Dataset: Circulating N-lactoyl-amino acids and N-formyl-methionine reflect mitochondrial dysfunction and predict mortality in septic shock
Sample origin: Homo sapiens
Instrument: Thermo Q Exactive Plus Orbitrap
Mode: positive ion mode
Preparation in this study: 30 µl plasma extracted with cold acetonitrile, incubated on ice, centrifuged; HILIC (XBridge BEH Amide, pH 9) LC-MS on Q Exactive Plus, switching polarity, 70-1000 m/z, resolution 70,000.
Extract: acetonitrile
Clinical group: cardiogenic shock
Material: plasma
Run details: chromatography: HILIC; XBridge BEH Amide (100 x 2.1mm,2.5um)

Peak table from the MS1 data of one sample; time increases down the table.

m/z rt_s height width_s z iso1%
97.076 84 9.1e5 5 - -
84.044 84 5.3e5 5 - -
125.071 84 4.5e5 5 - -
167.092 84 3.5e5 6 - -
111.055 84 2.5e5 5 - -
102.091 85 9.9e5 6 - -
72.081 85 9.6e5 5 - -
86.096 85 4.0e5 7 - -
199.169 85 2.9e5 4 - -
330.127 87 1.4e6 5 - -
134.060 87 6.5e5 5 - -
148.039 87 4.0e5 7 - -
305.116 87 3.5e5 3 - -
130.086 87 3.1e5 7 - -
124.039 87 2.7e5 7 - -
115.075 87 2.7e5 12 - -
155.107 87 2.4e5 7 - -
128.071 87 2.1e5 7 - -
141.091 87 1.9e5 7 - -
299.258 87 1.8e5 7 - -
129.091 87 1.8e5 6 - -
169.122 87 1.5e5 7 - -
96.044 87 1.1e5 6 - -
166.086 88 1.2e6 7 - -
299.138 88 1.2e6 5 - -
254.009 88 9.8e5 5 - -
172.133 88 9.5e5 3 - -
146.980 88 7.9e5 5 - -
169.097 88 5.8e5 6 - -
180.102 88 4.3e5 6 - -
168.102 88 4.2e5 5 - -
191.164 88 4.1e5 5 - -
108.044 88 3.7e5 7 - -
583.253 88 3.7e5 5 - -
136.076 88 3.6e5 8 - -
142.123 88 3.4e5 7 - -
183.102 88 3.3e5 7 - -
263.196 88 2.6e5 7 - -
263.128 88 2.4e5 5 - -
209.154 88 2.3e5 8 - -
307.096 88 2.3e5 5 - -
260.059 88 2.0e5 5 - -
129.055 88 1.7e5 9 - -
153.091 88 1.4e5 8 - -
326.217 89 9.9e5 5 - -
151.099 89 9.8e5 6 - -
662.026 89 9.3e5 6 1 37
328.111 89 8.8e5 5 - -
830.568 89 8.7e5 6 1 66
816.590 89 7.0e5 6 1 57
149.117 89 6.7e5 6 - -
149.071 89 5.1e5 6 - -
860.615 89 4.7e5 3 - -
180.048 89 4.1e5 5 - -
227.164 89 4.1e5 8 - -
259.190 89 3.4e5 5 - -
282.191 89 3.1e5 5 - -
874.664 89 1.9e5 6 - -
790.574 90 1.4e6 6 1 64
804.554 90 1.1e6 6 1 59
92.731 90 8.5e5 3 - -
820.583 90 8.3e5 6 1 52
363.216 90 7.7e5 6 - -
88.288 90 6.6e5 6 - -
389.280 90 6.5e5 7 - -
325.248 90 4.5e5 5 - -
92.843 90 4.2e5 5 - -
848.652 90 4.2e5 7 1 58
87.509 90 3.8e5 7 - -
764.558 90 3.5e5 6 - -
850.668 90 3.3e5 7 1 50
774.542 90 3.3e5 5 1 41
85.173 90 3.2e5 5 - -
846.637 90 2.9e5 6 - -
251.185 90 2.7e5 6 - -
122.096 90 2.6e5 7 - -
92.507 90 2.3e5 5 - -
876.681 90 2.0e5 12 1 78
155.143 90 1.7e5 9 - -
205.097 90 1.2e5 6 - -
458.295 91 1.2e6 6 1 16
502.322 91 8.3e5 8 1 25
792.552 91 6.5e5 6 1 46
750.544 91 5.2e5 6 - -
86.726 91 4.3e5 6 - -
748.527 91 3.6e5 6 - -
279.134 91 3.5e5 5 - -
752.558 91 3.4e5 8 1 59
195.639 91 3.2e5 6 - -
776.558 91 3.1e5 5 - -
86.096 91 2.8e5 14 - -
221.128 91 2.1e5 6 - -
434.171 91 1.8e5 12 - -
778.572 91 1.3e5 6 - -
92.955 91 1.1e5 5 - -
764.522 92 1.4e6 7 1 55
87.510 92 1.3e6 8 - -
766.537 92 8.0e5 6 1 46
770.566 92 7.0e5 8 1 51
125.000 92 6.9e5 5 - -
